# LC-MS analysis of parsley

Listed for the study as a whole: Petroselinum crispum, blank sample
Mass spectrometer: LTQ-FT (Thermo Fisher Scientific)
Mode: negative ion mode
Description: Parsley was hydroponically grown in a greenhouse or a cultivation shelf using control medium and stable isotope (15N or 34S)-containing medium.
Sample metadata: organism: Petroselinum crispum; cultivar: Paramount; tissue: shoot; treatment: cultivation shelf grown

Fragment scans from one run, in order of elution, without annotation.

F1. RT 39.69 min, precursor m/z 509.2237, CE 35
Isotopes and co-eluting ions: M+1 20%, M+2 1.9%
mass/charge|int
462.4176|63
463.2577|999

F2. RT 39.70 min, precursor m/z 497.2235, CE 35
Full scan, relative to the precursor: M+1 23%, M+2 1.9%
mass/charge|int
156.9567|98
161.0616|82
174.8958|109
254.0416|108
272.1065|149
288.0943|103
306.2039|999
321.2131|340
322.3197|109
335.1081|119
379.3287|58
417.3346|79
437.3315|324
438.3803|78
461.3312|140
479.2301|519
480.2630|120

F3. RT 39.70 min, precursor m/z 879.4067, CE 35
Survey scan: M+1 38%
mass/charge|int
340.9268|99
371.1891|89
381.3363|416
412.0585|139
417.2517|78
477.1948|83
497.2382|82
499.2072|90
507.2546|434
515.2889|94
519.7329|67
545.2258|117
557.0747|149
567.4569|151
582.9498|92
670.0756|178
687.3398|97
702.8059|152
750.3257|131
763.3082|121
793.4421|175
817.4811|160
825.2977|139
835.1465|999
844.6536|265
847.2498|76
857.1058|151
860.5520|163

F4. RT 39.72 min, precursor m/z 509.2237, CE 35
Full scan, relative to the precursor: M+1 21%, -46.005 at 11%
mass/charge|int
462.3984|67
463.2855|999

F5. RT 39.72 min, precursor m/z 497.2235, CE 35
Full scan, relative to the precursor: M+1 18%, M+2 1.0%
mass/charge|int
157.0429|42
161.0166|75
174.9172|374
317.2303|93
321.2887|806
335.2081|385
377.3631|123
379.2379|127
391.4323|40
417.3685|111
437.2492|698
451.1631|488
452.3929|40
461.3786|315
479.2597|999

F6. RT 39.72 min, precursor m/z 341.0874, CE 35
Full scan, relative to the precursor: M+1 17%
mass/charge|int
137.0278|999
296.8900|56
325.1462|42
326.3783|42

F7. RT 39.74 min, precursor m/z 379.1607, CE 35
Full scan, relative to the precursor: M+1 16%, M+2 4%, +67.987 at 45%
mass/charge|int
155.0629|70
199.1438|93
213.0834|66
217.0488|999
259.1740|185
361.2213|112

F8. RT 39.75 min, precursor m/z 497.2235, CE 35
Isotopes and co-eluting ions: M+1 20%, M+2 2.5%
mass/charge|int
157.0390|62
160.9478|258
175.0618|372
255.1967|59
272.9995|92
321.2244|999
335.2788|283
337.2142|42
365.3270|43
391.1185|61
409.1542|58
410.1471|42
417.3297|393
437.2709|859
443.2346|41
451.2982|661
453.1635|105
461.3604|516
479.3996|919

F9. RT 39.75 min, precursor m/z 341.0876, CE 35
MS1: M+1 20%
mass/charge|int
136.9607|999
179.0969|70

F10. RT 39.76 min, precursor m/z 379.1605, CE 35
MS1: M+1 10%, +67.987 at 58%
mass/charge|int
155.1396|69
199.0996|77
213.1334|79
217.1164|999
259.0930|224
361.2027|113

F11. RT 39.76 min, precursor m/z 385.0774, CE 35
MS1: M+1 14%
mass/charge|int
153.1729|59
163.1124|42
166.0318|118
168.9293|102
171.0841|46
174.1033|43
181.0738|856
187.0430|42
222.0382|53
223.2122|437
241.1321|45
247.2751|66
251.1953|68
252.1363|103
265.1111|424
295.1054|488
297.0246|50
303.2887|46
325.2173|646
339.2142|999
341.2008|319
343.2558|74
367.2614|196

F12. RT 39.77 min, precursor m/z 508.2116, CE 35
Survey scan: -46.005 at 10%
mass/charge|int
156.9899|64
174.9608|82
331.3174|97
333.2750|60
335.1298|44
345.1919|73
346.2583|125
427.3411|81
447.2265|229
448.3239|102
461.1925|224
462.3708|999
472.3165|62
489.2979|399
490.3746|490

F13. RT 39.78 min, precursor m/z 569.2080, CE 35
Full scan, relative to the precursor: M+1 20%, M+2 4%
mass/charge|int
393.3235|163
525.3956|999
551.4164|134

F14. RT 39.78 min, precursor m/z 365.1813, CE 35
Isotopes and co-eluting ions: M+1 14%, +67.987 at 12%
mass/charge|int
157.1888|81
203.0997|709
245.1908|44
319.3447|75
347.2528|999

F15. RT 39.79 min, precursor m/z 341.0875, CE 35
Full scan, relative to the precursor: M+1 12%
mass/charge|int
136.9529|999
179.0881|52

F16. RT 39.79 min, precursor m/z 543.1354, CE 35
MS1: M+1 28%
mass/charge|int
225.1742|42
235.0697|40
368.4229|100
373.3208|81
439.2878|78
456.4088|62
457.2361|43
497.0045|101
499.2753|999
513.4172|169
525.2376|42

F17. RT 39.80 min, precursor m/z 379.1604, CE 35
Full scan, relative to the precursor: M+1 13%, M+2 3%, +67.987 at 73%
mass/charge|int
155.0421|67
199.0668|84
213.1591|63
217.0992|999
259.1554|192
361.2766|107

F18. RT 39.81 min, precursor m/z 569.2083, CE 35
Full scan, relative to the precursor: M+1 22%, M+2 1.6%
mass/charge|int
375.2548|162
393.3392|659
407.2327|68
419.2841|73
507.4950|59
509.4607|70
525.3771|846
551.3084|999

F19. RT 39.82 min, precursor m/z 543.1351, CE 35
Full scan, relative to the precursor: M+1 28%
mass/charge|int
366.4173|42
405.1392|62
423.2232|90
497.3371|47
499.2339|999
525.3848|168

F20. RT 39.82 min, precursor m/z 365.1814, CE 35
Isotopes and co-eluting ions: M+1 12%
mass/charge|int
157.0718|42
203.1679|651
319.2788|78
347.2528|999

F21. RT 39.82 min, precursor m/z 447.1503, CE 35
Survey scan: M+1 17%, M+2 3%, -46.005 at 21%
mass/charge|int
163.0709|72
267.1006|234
283.9061|160
285.1270|652
287.3233|44
327.1535|382
345.3125|290
356.8810|231
359.2376|999
361.1497|68
369.2959|225
384.4211|144
388.9795|113
401.0684|95
403.1398|59
418.8806|108
428.2514|224
429.3167|611
430.1723|91
432.1497|169

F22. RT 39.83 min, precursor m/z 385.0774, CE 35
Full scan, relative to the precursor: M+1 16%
mass/charge|int
150.9229|54
181.0865|217
223.2331|129
247.0881|74
265.2266|320
295.1243|337
325.1678|235
339.1351|999
341.0868|377
342.2381|44
343.2593|50
367.2310|87

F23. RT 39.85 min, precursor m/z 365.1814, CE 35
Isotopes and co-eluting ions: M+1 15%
mass/charge|int
157.0373|82
203.0814|597
319.3124|45
347.2162|999

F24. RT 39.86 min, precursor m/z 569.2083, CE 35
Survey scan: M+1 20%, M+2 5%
mass/charge|int
392.7675|42
393.4600|123
525.3190|999
551.3204|248

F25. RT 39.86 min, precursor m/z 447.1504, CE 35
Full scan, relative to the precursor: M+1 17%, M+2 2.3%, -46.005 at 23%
mass/charge|int
281.1651|50
284.1720|42
285.2007|109
293.0966|62
359.2788|45
374.0715|59
401.2256|999
429.1307|110

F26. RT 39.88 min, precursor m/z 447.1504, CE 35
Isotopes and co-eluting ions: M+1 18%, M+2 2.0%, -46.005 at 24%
mass/charge|int
179.2083|102
187.1838|53
283.1818|53
284.2320|412
285.0593|929
305.1682|49
308.3627|201
315.0442|61
326.3700|98
327.0593|261
351.1957|303
357.0228|44
365.3822|329
369.4042|169
386.2291|110
387.4001|178
401.0668|110
403.1831|999
413.4733|328
414.0868|173
416.1986|160
428.4393|152
429.5116|181
431.1140|94
432.3912|86

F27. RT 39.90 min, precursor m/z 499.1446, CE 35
mass/charge|int
161.0460|40
162.9672|548
174.9330|42
204.9776|77
288.0896|63
306.0831|442
307.1923|50
321.1750|70
322.2695|93
367.2420|51
413.3366|131
438.2707|174
439.2857|118
452.2924|41
453.3609|369
457.2746|999
462.2502|49
463.3612|51
480.3694|275
481.3261|49

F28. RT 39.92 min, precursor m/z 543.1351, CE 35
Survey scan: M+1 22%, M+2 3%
mass/charge|int
191.1096|41
306.0873|106
368.3735|52
417.2596|62
439.3418|206
440.2969|42
442.1901|75
457.3821|176
458.4717|83
481.2416|74
484.2358|99
500.2756|999
508.5021|152
512.4337|137
525.8234|244
526.6221|101

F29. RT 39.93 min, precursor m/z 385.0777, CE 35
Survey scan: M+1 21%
mass/charge|int
181.1168|270
205.0508|86
223.1474|61
265.1579|254
277.1240|75
295.1074|332
325.0119|328
339.1357|999
341.1768|137
343.2378|62
353.3822|63
355.0554|57
367.3561|69

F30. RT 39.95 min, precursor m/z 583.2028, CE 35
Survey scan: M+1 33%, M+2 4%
mass/charge|int
199.0981|43
249.1688|90
283.1146|195
287.1918|48
344.1434|42
376.2585|177
377.1677|157
403.3563|69
407.3505|999
413.3823|75
415.2303|93
417.2390|523
421.2733|136
431.1157|67
433.0450|108
454.4471|176
457.3144|217
487.4177|111
489.4548|44
507.2959|83
519.0291|73
532.4595|45
537.4190|249
546.4642|86
548.3795|64
564.3026|92
565.3855|574
568.3434|194

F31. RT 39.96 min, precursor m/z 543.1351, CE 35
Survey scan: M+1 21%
mass/charge|int
177.0270|130
243.0659|50
269.1700|115
297.0091|267
357.2137|108
367.4382|64
381.1796|41
382.3505|193
385.7908|89
399.0549|94
406.0684|408
412.4761|71
454.3663|44
467.9453|108
473.5046|69
482.7123|298
494.3726|84
500.3289|999
502.7106|144
525.4444|124
526.3448|408
534.8116|252

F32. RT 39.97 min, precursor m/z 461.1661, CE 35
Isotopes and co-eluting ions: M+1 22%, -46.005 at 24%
mass/charge|int
341.0877|42
367.1776|52
415.2676|999

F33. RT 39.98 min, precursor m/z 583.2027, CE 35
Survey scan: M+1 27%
mass/charge|int
169.1113|78
361.3259|124
376.4146|61
392.7159|162
396.4783|75
407.4237|999
411.4091|75
413.2705|61
415.4089|93
417.3542|193
419.4312|79
421.2867|160
431.2798|235
433.1768|210
443.3818|89
451.3878|75
457.2939|179
459.3068|59
462.7081|56
487.4081|104
523.0190|64
538.5021|78
539.4023|165
547.2254|97
551.3340|156
553.3701|241
564.3909|254
565.3598|702

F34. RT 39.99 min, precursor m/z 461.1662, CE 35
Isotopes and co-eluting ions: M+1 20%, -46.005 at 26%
mass/charge|int
191.0971|44
293.0822|46
329.2170|63
341.2608|40
367.2408|70
415.2203|999

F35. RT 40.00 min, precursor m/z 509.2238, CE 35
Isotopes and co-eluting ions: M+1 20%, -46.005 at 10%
mass/charge|int
175.0325|50
333.2291|88
389.1730|44
449.3120|71
463.2388|999
464.2758|931
491.3087|106
492.1635|63

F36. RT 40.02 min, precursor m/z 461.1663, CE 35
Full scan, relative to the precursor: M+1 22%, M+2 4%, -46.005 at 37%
mass/charge|int
293.1155|45
415.2034|999

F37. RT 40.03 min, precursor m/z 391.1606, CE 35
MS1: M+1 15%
mass/charge|int
345.1868|999

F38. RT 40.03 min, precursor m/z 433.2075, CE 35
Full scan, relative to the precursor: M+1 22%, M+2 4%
mass/charge|int
387.2522|999

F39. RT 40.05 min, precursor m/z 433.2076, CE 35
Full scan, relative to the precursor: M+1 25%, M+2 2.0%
mass/charge|int
387.2618|999

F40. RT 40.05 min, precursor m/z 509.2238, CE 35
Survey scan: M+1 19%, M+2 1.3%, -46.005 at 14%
mass/charge|int
335.0952|42
463.3965|303
464.3699|999
491.3702|63

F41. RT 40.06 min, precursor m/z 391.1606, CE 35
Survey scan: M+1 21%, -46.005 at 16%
mass/charge|int
345.1161|999

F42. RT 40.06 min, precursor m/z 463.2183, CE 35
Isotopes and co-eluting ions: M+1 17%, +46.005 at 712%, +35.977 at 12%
mass/charge|int
142.9917|80
148.8341|724
160.9771|131
178.8096|44
191.0727|226
220.8014|91
233.0541|74
250.8537|70
293.1817|169
310.9339|53
330.7115|105
331.3294|999
343.1128|129
367.0385|90
368.1013|54
416.4450|174
417.3266|622
419.1237|137
431.2838|56
444.3098|64
445.2605|172

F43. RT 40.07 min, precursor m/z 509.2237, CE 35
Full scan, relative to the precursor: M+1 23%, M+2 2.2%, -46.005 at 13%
mass/charge|int
463.2504|999

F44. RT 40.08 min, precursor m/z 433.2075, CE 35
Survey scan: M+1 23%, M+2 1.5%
mass/charge|int
387.2531|999

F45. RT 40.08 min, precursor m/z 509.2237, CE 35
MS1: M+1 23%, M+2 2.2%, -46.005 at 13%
mass/charge|int
449.2767|44
463.4862|190
464.3734|999
491.3535|59

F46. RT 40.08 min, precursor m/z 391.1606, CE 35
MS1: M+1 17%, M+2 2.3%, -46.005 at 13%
mass/charge|int
345.2002|999

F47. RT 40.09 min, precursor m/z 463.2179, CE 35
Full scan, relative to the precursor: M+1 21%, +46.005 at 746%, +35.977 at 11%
mass/charge|int
131.0577|84
142.9166|51
147.9652|91
149.0285|930
159.2076|58
160.9182|135
179.0634|68
191.0211|551
192.1694|53
220.8253|122
225.1421|45
233.2284|134
235.0404|70
251.0139|100
255.2958|96
293.1101|471
301.1026|49
311.0628|120
331.1953|971
368.0699|110
369.0013|63
371.9919|51
376.9412|121
402.9514|136
417.1930|999
419.3377|45
431.3185|103
445.3226|90

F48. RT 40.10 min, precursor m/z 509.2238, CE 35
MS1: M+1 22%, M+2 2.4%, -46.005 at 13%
mass/charge|int
463.2503|999

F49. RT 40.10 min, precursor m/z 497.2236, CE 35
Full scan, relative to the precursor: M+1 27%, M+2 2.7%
mass/charge|int
149.0217|40
156.9996|284
161.0675|93
175.0143|391
193.1793|62
221.0417|51
255.2577|120
278.8001|54
299.1309|43
321.3090|999
345.2843|74
375.2023|91
379.3644|184
391.3808|58
417.3764|166
420.8691|41
435.3352|42
437.3942|916
449.2893|59
450.3683|90
451.3538|603
452.2300|52
453.2958|109
461.3987|589
475.4910|104
478.3258|237
479.2956|584

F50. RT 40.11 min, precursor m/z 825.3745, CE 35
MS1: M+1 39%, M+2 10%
mass/charge|int
321.2833|54
341.2494|413
361.2730|206
363.2214|89
453.3690|47
502.7242|140
517.4839|57
565.1142|50
603.3132|71
649.4146|92
692.0248|66
705.5400|59
707.4696|41
716.3898|52
721.5704|73
735.5198|51
739.3945|143
744.8425|57
765.0229|46
780.6439|284
781.4153|999
806.5663|94
807.3273|195

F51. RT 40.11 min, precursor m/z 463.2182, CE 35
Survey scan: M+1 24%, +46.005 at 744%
mass/charge|int
131.1482|54
142.9223|205
148.9902|933
160.9919|314
179.1430|91
190.9694|307
233.1472|199
235.0176|85
236.0298|50
250.9367|264
289.2586|84
293.1289|306
300.6839|47
301.2943|67
331.2017|772
343.0149|61
368.1460|135
373.4580|54
375.7749|118
402.1354|48
415.2891|47
417.2539|999
419.2454|283
426.7764|47
431.2946|258
444.4560|77
445.3514|200
